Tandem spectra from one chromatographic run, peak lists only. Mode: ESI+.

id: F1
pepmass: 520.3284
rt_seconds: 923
mz: [104.1075, 184.0750, 197.0963, 502.3324, 503.3250]
intensity: [71, 100, 4, 5, 4]

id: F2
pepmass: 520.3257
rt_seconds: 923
mz: [83.0518, 86.0965, 104.1079, 105.1098, 184.0743, 185.0752, 337.2734, 338.2357, 502.3313, 502.5211]
intensity: [4, 8, 63, 5, 100, 10, 4, 4, 8, 4]

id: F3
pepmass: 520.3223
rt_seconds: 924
mz: [86.0958, 104.1071, 184.0751, 185.0771, 258.1161, 321.2253, 502.3326]
intensity: [7, 69, 100, 6, 4, 4, 9]

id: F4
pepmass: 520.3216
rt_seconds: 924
mz: [83.0473, 86.0986, 104.1075, 105.1085, 184.0735, 185.0766, 258.1539, 502.3336]
intensity: [3, 3, 69, 5, 100, 8, 3, 5]

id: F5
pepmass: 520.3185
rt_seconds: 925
mz: [86.0974, 104.1082, 105.1073, 184.0733, 185.0968, 251.1237, 310.1165, 502.3275]
intensity: [4, 58, 4, 100, 5, 4, 4, 12]

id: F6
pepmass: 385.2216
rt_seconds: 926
mz: [81.0688, 93.0715, 95.0928, 105.0712, 109.1023, 119.0857, 121.1024, 123.0442, 123.1176, 135.1154, 149.1337, 163.0403, 164.0432, 181.0531, 191.1103, 255.1435, 301.1478, 357.2511]
intensity: [29, 10, 11, 10, 26, 15, 20, 20, 20, 9, 21, 100, 15, 13, 12, 11, 13, 11]

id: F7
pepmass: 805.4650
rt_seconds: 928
mz: [95.0840, 109.1047, 149.1342, 163.0410, 164.0434, 181.0489, 193.0475, 205.1954, 206.2019, 221.2061, 349.2361, 385.2408, 386.2426]
intensity: [4, 7, 6, 52, 6, 8, 2, 100, 8, 3, 3, 15, 6]

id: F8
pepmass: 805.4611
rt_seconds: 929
mz: [81.0668, 95.0874, 109.1039, 135.1179, 137.1298, 149.1332, 163.0403, 164.0429, 181.0542, 205.1968, 206.2015, 385.2358, 386.2352, 705.8936]
intensity: [4, 6, 5, 4, 3, 5, 79, 9, 7, 100, 21, 33, 9, 3]

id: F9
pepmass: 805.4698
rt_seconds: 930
mz: [81.0776, 109.1017, 149.1325, 163.0392, 164.0410, 181.0567, 182.0514, 205.1946, 206.1963, 385.2396, 386.2462]
intensity: [6, 4, 11, 88, 5, 7, 4, 100, 15, 34, 12]

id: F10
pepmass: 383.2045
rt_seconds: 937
mz: [79.0561, 81.0754, 95.0833, 105.0701, 107.0902, 109.1002, 119.0830, 119.1255, 120.0868, 121.0996, 133.1580, 147.1121, 155.1283, 163.0399, 164.0417, 175.1490, 181.0530]
intensity: [5, 10, 7, 19, 9, 8, 24, 6, 6, 15, 6, 9, 8, 100, 12, 6, 8]

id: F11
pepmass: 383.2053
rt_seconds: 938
mz: [81.0677, 83.0847, 93.0676, 104.0684, 105.0685, 107.0874, 109.0970, 119.0852, 120.0900, 121.1029, 133.1026, 147.1214, 161.1378, 163.0399, 164.0383, 181.0513, 205.1960, 213.0993]
intensity: [11, 5, 5, 5, 31, 8, 10, 27, 7, 7, 9, 13, 5, 100, 11, 16, 6, 7]

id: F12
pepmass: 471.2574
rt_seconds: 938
mz: [89.0389, 95.0838, 105.0697, 107.0836, 109.1060, 119.0859, 121.0988, 123.1143, 133.0981, 134.1094, 145.0246, 147.1186, 161.1290, 163.0388, 164.0425, 181.0492, 182.0534, 203.1862]
intensity: [3, 4, 15, 5, 5, 32, 3, 4, 9, 3, 3, 12, 4, 100, 12, 41, 7, 6]

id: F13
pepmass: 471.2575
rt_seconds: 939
mz: [69.0698, 81.0695, 93.0695, 105.0696, 107.0882, 109.1020, 119.0858, 120.0886, 121.1002, 133.1049, 147.1172, 163.0384, 164.0421, 181.0510, 181.1055, 182.0521, 203.1811, 383.2336]
intensity: [5, 3, 2, 12, 3, 3, 24, 5, 3, 7, 5, 100, 11, 37, 4, 5, 10, 4]

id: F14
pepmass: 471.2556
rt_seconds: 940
mz: [69.0707, 81.0683, 93.0701, 95.0870, 105.0691, 107.0844, 109.0991, 119.0857, 120.0875, 133.1034, 147.1159, 161.1367, 163.0394, 164.0419, 181.0491, 182.0524, 203.1817, 383.2211]
intensity: [3, 3, 3, 4, 17, 5, 6, 38, 6, 4, 12, 4, 100, 11, 53, 7, 10, 7]

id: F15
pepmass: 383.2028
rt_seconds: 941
mz: [81.0689, 93.0709, 95.0835, 105.0717, 109.1141, 119.0859, 121.1025, 123.0461, 133.0997, 133.1229, 145.0260, 147.1161, 149.0933, 149.1313, 163.0383, 164.0407, 181.0510, 355.2256]
intensity: [7, 8, 9, 22, 11, 34, 5, 11, 5, 5, 6, 18, 5, 8, 100, 11, 12, 6]

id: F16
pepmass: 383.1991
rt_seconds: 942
mz: [69.0678, 81.0700, 93.0702, 95.0850, 105.0728, 107.0836, 109.0995, 119.0860, 121.0969, 123.0458, 133.0997, 135.1404, 145.0372, 147.1184, 163.0386, 164.0385, 181.0516, 203.1739]
intensity: [5, 7, 8, 8, 15, 10, 12, 37, 4, 5, 4, 5, 6, 8, 100, 5, 11, 5]

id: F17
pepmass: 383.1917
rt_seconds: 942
mz: [69.0669, 81.0685, 105.0713, 107.0966, 119.0842, 121.1016, 123.0433, 123.1139, 147.1170, 161.1318, 163.0401, 164.0492, 181.0473, 203.1744, 231.0487, 259.1594, 324.3214, 357.2532]
intensity: [5, 10, 19, 7, 41, 7, 5, 5, 13, 6, 100, 5, 14, 6, 5, 6, 7, 7]

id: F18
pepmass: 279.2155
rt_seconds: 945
mz: [67.0545, 68.0591, 69.0682, 79.0544, 81.0697, 82.0695, 83.0896, 84.0615, 93.0714, 95.0862, 96.0901, 100.1384, 107.0882, 109.1016, 119.0813, 135.1158, 145.0993, 149.1328]
intensity: [79, 6, 8, 16, 100, 9, 5, 7, 8, 69, 14, 7, 9, 23, 5, 6, 6, 9]

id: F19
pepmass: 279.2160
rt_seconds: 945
mz: [67.0546, 68.0571, 79.0544, 81.0699, 82.0729, 83.0871, 91.0546, 93.0686, 95.0857, 107.0853, 109.1021, 110.1051, 121.1021, 123.1180, 124.1202, 135.1141, 163.1216, 171.0439]
intensity: [96, 15, 16, 100, 8, 6, 6, 12, 94, 14, 38, 6, 9, 9, 7, 9, 5, 5]

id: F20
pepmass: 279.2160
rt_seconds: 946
mz: [65.0368, 67.0542, 68.0583, 69.0690, 79.0541, 81.0699, 82.0698, 83.0876, 91.0616, 93.0688, 95.0865, 96.0866, 109.1022, 123.1184, 133.1016, 135.1141, 137.1330, 149.1314]
intensity: [5, 88, 5, 5, 9, 100, 5, 6, 5, 13, 82, 9, 19, 16, 5, 5, 6, 5]

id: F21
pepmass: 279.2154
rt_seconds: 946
mz: [65.0384, 67.0545, 68.0591, 79.0533, 81.0704, 83.0868, 93.0697, 95.0862, 96.0884, 109.0995, 121.1015, 123.1155, 133.1038, 135.1111, 137.1359, 145.1023, 149.1293, 159.1093]
intensity: [6, 66, 7, 11, 100, 6, 8, 67, 6, 26, 6, 8, 6, 9, 5, 6, 6, 4]

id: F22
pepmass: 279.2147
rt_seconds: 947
mz: [65.0396, 67.0540, 68.0578, 69.0798, 79.0535, 81.0700, 82.0729, 83.0493, 93.0712, 95.0855, 96.0859, 105.0707, 107.0863, 109.0994, 121.0970, 123.1151, 135.1168, 173.1255]
intensity: [6, 100, 9, 6, 15, 93, 12, 7, 13, 83, 6, 6, 8, 17, 6, 7, 7, 6]

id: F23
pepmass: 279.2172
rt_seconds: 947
mz: [65.0386, 67.0541, 67.0812, 68.0570, 79.0540, 81.0695, 83.0881, 93.0705, 95.0857, 97.0628, 107.0850, 109.1008, 110.1085, 117.0698, 121.1022, 123.1158, 149.1324, 151.1472]
intensity: [10, 84, 6, 6, 16, 100, 6, 18, 84, 5, 14, 32, 6, 5, 8, 9, 5, 6]

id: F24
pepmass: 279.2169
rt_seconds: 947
mz: [67.0550, 69.0719, 79.0546, 81.0698, 82.0742, 83.0840, 91.0547, 93.0714, 95.0857, 105.0696, 107.0893, 109.0997, 121.1009, 123.0801, 123.1157, 135.1164, 147.1180, 149.1320]
intensity: [54, 7, 11, 100, 6, 7, 9, 11, 81, 4, 5, 25, 6, 6, 8, 6, 4, 4]

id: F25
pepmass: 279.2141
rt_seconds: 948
mz: [67.0541, 69.0693, 79.0525, 81.0698, 83.0501, 83.0889, 93.0719, 95.0847, 96.0911, 105.0658, 107.0847, 109.1019, 117.0759, 119.0844, 121.1018, 123.1241, 131.0844, 149.1285]
intensity: [98, 9, 11, 93, 9, 6, 10, 100, 9, 6, 15, 23, 6, 6, 12, 8, 8, 11]

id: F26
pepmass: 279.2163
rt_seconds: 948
mz: [65.0384, 67.0548, 69.0693, 79.0550, 81.0699, 82.0748, 83.0500, 83.0854, 93.0695, 95.0856, 96.0954, 107.0877, 109.1025, 121.1044, 123.1188, 137.1302, 149.1290, 159.1099]
intensity: [6, 97, 13, 12, 100, 7, 6, 8, 11, 92, 6, 11, 23, 6, 11, 5, 8, 6]

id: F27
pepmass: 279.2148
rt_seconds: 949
mz: [67.0548, 79.0538, 81.0693, 82.0710, 83.0841, 93.0703, 95.0865, 96.0894, 105.0727, 107.0866, 109.0992, 121.1009, 123.1150, 133.0995, 135.1133, 135.1353, 145.0981, 159.1150]
intensity: [72, 19, 100, 7, 6, 15, 76, 9, 4, 11, 22, 4, 10, 5, 4, 4, 5, 6]

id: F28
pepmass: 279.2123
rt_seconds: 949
mz: [65.0376, 67.0544, 69.0681, 79.0542, 81.0699, 82.0735, 91.0545, 93.0702, 95.0861, 96.0881, 109.1012, 119.0833, 121.1041, 123.1216, 131.0831, 135.1168, 137.1324, 149.1308]
intensity: [7, 86, 12, 17, 100, 8, 8, 11, 70, 7, 27, 6, 10, 9, 9, 16, 6, 8]

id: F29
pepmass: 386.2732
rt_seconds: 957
mz: [69.0700, 81.0756, 93.0687, 95.0809, 105.0702, 106.0731, 109.1014, 111.1160, 119.0862, 120.0847, 121.1062, 133.1036, 147.1181, 161.1286, 203.1767, 263.1975]
intensity: [7, 14, 5, 10, 38, 6, 8, 5, 100, 11, 9, 15, 13, 9, 24, 11]

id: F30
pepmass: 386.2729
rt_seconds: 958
mz: [69.0686, 79.0551, 93.0711, 95.0846, 105.0689, 107.0879, 109.1039, 111.1166, 119.0863, 120.0878, 121.1031, 123.1200, 133.1018, 147.1186, 161.1341, 175.1533, 203.1837, 263.2080]
intensity: [5, 5, 8, 8, 62, 8, 6, 10, 100, 13, 6, 6, 13, 9, 8, 7, 24, 8]

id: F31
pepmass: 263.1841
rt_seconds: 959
mz: [67.0556, 69.0676, 77.0357, 81.0701, 91.0531, 93.0705, 95.0856, 105.0688, 107.0857, 109.1041, 119.0868, 120.0872, 121.1000, 133.0996, 135.1133, 147.1158, 161.1312, 161.1692]
intensity: [8, 13, 8, 35, 19, 53, 12, 100, 27, 9, 93, 24, 35, 24, 8, 37, 9, 7]

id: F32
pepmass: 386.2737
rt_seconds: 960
mz: [69.0690, 81.0696, 93.0721, 105.0709, 106.0730, 107.0830, 109.1031, 111.1162, 119.0860, 120.0884, 121.1017, 133.1027, 147.1170, 161.1322, 175.1519, 203.1792, 204.1855, 263.2012]
intensity: [11, 5, 4, 63, 5, 4, 7, 5, 100, 12, 6, 17, 13, 10, 6, 13, 4, 15]

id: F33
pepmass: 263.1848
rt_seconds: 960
mz: [67.0535, 69.0699, 79.0531, 81.0699, 83.0531, 91.0545, 93.0710, 95.0880, 105.0707, 106.0750, 107.0867, 109.1014, 119.0854, 121.1001, 133.1018, 135.1153, 147.1164, 161.1317]
intensity: [10, 7, 14, 19, 5, 17, 21, 7, 66, 10, 11, 9, 100, 12, 14, 6, 29, 9]

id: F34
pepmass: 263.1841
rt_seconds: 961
mz: [67.0541, 69.0682, 77.0402, 79.0524, 81.0685, 91.0553, 93.0724, 95.0891, 105.0694, 106.0739, 107.0868, 119.0868, 120.0911, 121.1025, 133.1032, 147.1167, 161.1326, 203.1982]
intensity: [8, 10, 5, 13, 17, 27, 32, 8, 76, 9, 23, 100, 10, 25, 17, 31, 10, 5]

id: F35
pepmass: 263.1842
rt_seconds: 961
mz: [67.0550, 69.0701, 79.0543, 81.0695, 91.0540, 93.0700, 95.0861, 105.0700, 106.0718, 107.0869, 109.1046, 119.0856, 120.0874, 121.1009, 133.1013, 135.1130, 147.1161, 161.1343]
intensity: [6, 14, 8, 31, 27, 28, 13, 96, 9, 29, 7, 100, 13, 26, 14, 4, 34, 10]

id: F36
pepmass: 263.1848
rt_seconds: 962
mz: [67.0529, 69.0689, 79.0533, 81.0689, 91.0537, 93.0691, 94.0726, 95.0859, 105.0696, 107.0850, 109.1039, 119.0856, 120.0890, 121.0994, 133.1009, 147.1167, 161.1334, 203.1748]
intensity: [4, 7, 9, 16, 18, 32, 4, 12, 78, 22, 5, 100, 8, 22, 14, 32, 8, 7]

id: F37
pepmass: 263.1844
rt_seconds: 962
mz: [69.0708, 79.0536, 81.0719, 91.0551, 93.0708, 95.0851, 105.0691, 106.0753, 107.0868, 109.1011, 119.0858, 120.0923, 121.0990, 131.0855, 133.1033, 147.1154, 148.1270, 161.1333]
intensity: [15, 10, 12, 19, 28, 8, 100, 7, 33, 12, 96, 9, 23, 6, 16, 43, 8, 9]

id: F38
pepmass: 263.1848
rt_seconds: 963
mz: [67.0532, 69.0700, 79.0520, 81.0699, 91.0560, 92.0554, 93.0711, 95.0852, 105.0707, 106.0717, 107.0816, 109.1026, 119.0860, 120.0873, 121.1011, 133.0996, 147.1169, 161.1313]
intensity: [6, 13, 15, 14, 14, 7, 26, 9, 100, 6, 25, 14, 92, 13, 29, 19, 25, 16]

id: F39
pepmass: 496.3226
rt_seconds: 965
mz: [83.0483, 104.1063, 105.0658, 105.1128, 121.1122, 184.0746, 185.0740, 409.2241]
intensity: [7, 38, 5, 5, 7, 100, 9, 5]

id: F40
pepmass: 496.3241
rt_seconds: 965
mz: [83.0484, 86.0947, 104.1075, 151.0731, 184.0761, 185.0717, 313.2737]
intensity: [10, 12, 71, 7, 100, 7, 6]

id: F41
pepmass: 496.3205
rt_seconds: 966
mz: [86.1008, 104.1067, 105.1079, 151.0784, 184.0745, 185.0759, 233.1730, 478.3303]
intensity: [8, 45, 7, 5, 100, 7, 4, 6]

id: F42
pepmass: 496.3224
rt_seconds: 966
mz: [86.0974, 104.1080, 105.1166, 151.0746, 184.0741, 258.1732, 478.3351]
intensity: [9, 63, 5, 4, 100, 4, 5]

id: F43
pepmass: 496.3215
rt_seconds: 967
mz: [83.0488, 86.0988, 104.1075, 151.0684, 166.0700, 181.1490, 184.0746, 185.0784, 186.1021, 313.2717, 478.3230, 479.3292]
intensity: [4, 4, 54, 3, 3, 6, 100, 11, 3, 3, 7, 3]

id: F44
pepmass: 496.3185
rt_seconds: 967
mz: [86.0959, 104.1074, 124.9972, 184.0747, 185.0721, 239.2320, 265.1600, 478.3339, 479.3256]
intensity: [7, 70, 3, 100, 12, 3, 4, 4, 4]

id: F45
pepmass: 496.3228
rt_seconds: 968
mz: [83.0491, 104.1069, 105.1078, 125.0013, 148.1599, 151.0730, 184.0744, 185.0777, 258.1091, 313.2940, 383.2597, 478.3293, 479.3255]
intensity: [4, 51, 3, 4, 3, 4, 100, 4, 4, 6, 3, 5, 3]

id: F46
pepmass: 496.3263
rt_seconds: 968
mz: [60.0803, 86.0947, 104.1074, 105.1103, 115.9707, 124.9988, 139.1455, 184.0743, 185.0773, 199.0474, 313.2632, 478.3282, 479.3951]
intensity: [4, 4, 54, 3, 3, 2, 3, 100, 7, 2, 2, 8, 3]

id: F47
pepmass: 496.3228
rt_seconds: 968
mz: [83.0476, 85.1061, 86.1000, 104.1074, 105.1081, 124.9958, 151.0786, 161.0555, 167.0689, 184.0749, 185.0796, 258.1071, 313.2854, 478.3220, 478.4095]
intensity: [3, 3, 8, 73, 6, 3, 4, 2, 3, 100, 8, 4, 4, 8, 3]

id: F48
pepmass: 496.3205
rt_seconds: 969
mz: [60.0834, 83.0477, 86.0996, 104.1075, 105.1083, 124.9982, 151.0759, 184.0736, 185.0792, 258.1119, 259.1136, 478.3308, 479.3263]
intensity: [2, 4, 5, 82, 6, 5, 4, 100, 4, 4, 4, 7, 4]

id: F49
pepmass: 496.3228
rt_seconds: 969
mz: [86.0987, 104.1069, 151.0839, 184.0750, 185.0775, 221.1788, 258.1091, 313.2763, 478.3255]
intensity: [10, 87, 3, 100, 7, 2, 6, 3, 6]

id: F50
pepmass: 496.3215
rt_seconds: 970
mz: [86.0948, 104.1066, 105.1094, 124.9986, 184.0730, 185.0790, 258.1098, 313.2697, 322.6528, 478.3318]
intensity: [4, 80, 5, 3, 100, 6, 5, 3, 4, 9]

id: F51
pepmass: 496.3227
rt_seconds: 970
mz: [60.0786, 83.0487, 86.0937, 104.1067, 105.0693, 105.1063, 125.1452, 151.0752, 184.0746, 185.0827, 258.1024, 478.3217, 478.3835]
intensity: [2, 3, 5, 72, 4, 3, 3, 3, 100, 3, 3, 5, 5]

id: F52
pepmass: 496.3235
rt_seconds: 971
mz: [86.0973, 104.1070, 105.1104, 127.1411, 184.0730, 185.0839, 207.1358, 258.1185, 286.0404, 313.2774, 419.2691, 478.3197, 479.3415]
intensity: [6, 77, 8, 3, 100, 8, 2, 5, 3, 3, 3, 6, 3]

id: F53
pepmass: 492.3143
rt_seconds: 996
mz: [105.0698, 106.0726, 107.0521, 109.0684, 119.0861, 120.0871, 133.1001, 147.1158, 149.0612, 161.1325, 175.1481, 203.1790, 204.1861, 207.1267, 351.2580, 369.2433, 370.2430]
intensity: [48, 7, 27, 7, 100, 17, 15, 23, 8, 10, 6, 44, 10, 5, 6, 10, 7]

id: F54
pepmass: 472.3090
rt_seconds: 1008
mz: [69.0319, 89.0583, 95.0828, 105.0715, 106.0701, 107.0878, 109.1013, 119.0842, 120.0919, 121.0997, 127.1285, 129.0571, 133.1003, 147.1172, 161.1371, 175.1471, 203.1797, 291.2234]
intensity: [22, 9, 6, 38, 6, 9, 9, 100, 7, 8, 6, 7, 17, 18, 9, 8, 18, 17]

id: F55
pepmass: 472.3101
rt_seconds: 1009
mz: [83.0512, 84.0522, 89.0611, 95.0856, 105.0696, 107.0820, 109.1012, 119.0865, 120.0881, 121.1010, 133.0997, 147.1208, 161.1369, 175.1512, 203.1788, 204.1889, 291.2331, 292.2443]
intensity: [7, 4, 7, 4, 30, 6, 5, 100, 6, 4, 6, 14, 11, 7, 24, 5, 28, 6]

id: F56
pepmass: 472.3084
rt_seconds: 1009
mz: [69.0336, 69.0719, 87.0466, 89.0592, 105.0706, 107.0834, 109.0960, 119.0855, 120.0880, 133.1012, 134.1030, 147.0644, 147.1156, 161.1333, 165.1222, 203.1799, 291.2287, 291.2844]
intensity: [6, 8, 9, 8, 56, 7, 23, 100, 12, 15, 6, 10, 22, 13, 6, 29, 25, 8]

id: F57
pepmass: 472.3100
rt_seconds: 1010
mz: [69.0680, 87.0453, 91.0651, 105.0706, 107.0831, 109.0984, 119.0857, 120.0900, 121.1004, 133.1017, 135.0496, 147.1183, 149.1264, 161.1309, 175.1445, 203.1763, 204.1708, 291.2321]
intensity: [7, 5, 5, 33, 9, 8, 100, 8, 5, 12, 5, 13, 5, 15, 5, 25, 6, 14]

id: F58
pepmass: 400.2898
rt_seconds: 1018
mz: [69.0679, 81.0704, 83.0902, 93.0725, 95.0838, 105.0694, 106.0750, 109.1072, 111.1172, 119.0858, 120.0886, 133.0994, 147.1153, 161.1311, 203.1412, 203.1786, 263.1987, 264.2940]
intensity: [8, 10, 7, 8, 21, 61, 7, 6, 8, 100, 10, 24, 26, 15, 7, 17, 22, 6]

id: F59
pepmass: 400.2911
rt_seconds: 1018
mz: [69.0742, 81.0694, 93.0697, 95.0854, 105.0702, 106.0712, 107.0884, 109.1012, 119.0859, 120.0888, 121.1026, 133.1036, 147.1167, 161.1330, 163.1515, 203.1824, 263.2022, 281.2101]
intensity: [9, 5, 6, 14, 37, 8, 9, 14, 100, 7, 6, 11, 20, 9, 8, 10, 14, 6]

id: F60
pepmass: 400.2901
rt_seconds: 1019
mz: [69.0701, 81.0697, 95.0853, 105.0700, 106.0717, 107.0852, 109.0995, 119.0862, 120.0882, 128.1216, 133.1015, 147.1153, 161.1304, 175.1537, 176.1488, 203.1791, 204.1822, 263.2037]
intensity: [11, 7, 14, 47, 6, 10, 12, 100, 12, 6, 10, 26, 6, 5, 7, 14, 6, 19]

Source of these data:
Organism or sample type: Eremophila fallax
Mass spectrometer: micrOTOF-Q II
Run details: phylogenetic clade: ag; setting: eremean; material: leaf extract
Title: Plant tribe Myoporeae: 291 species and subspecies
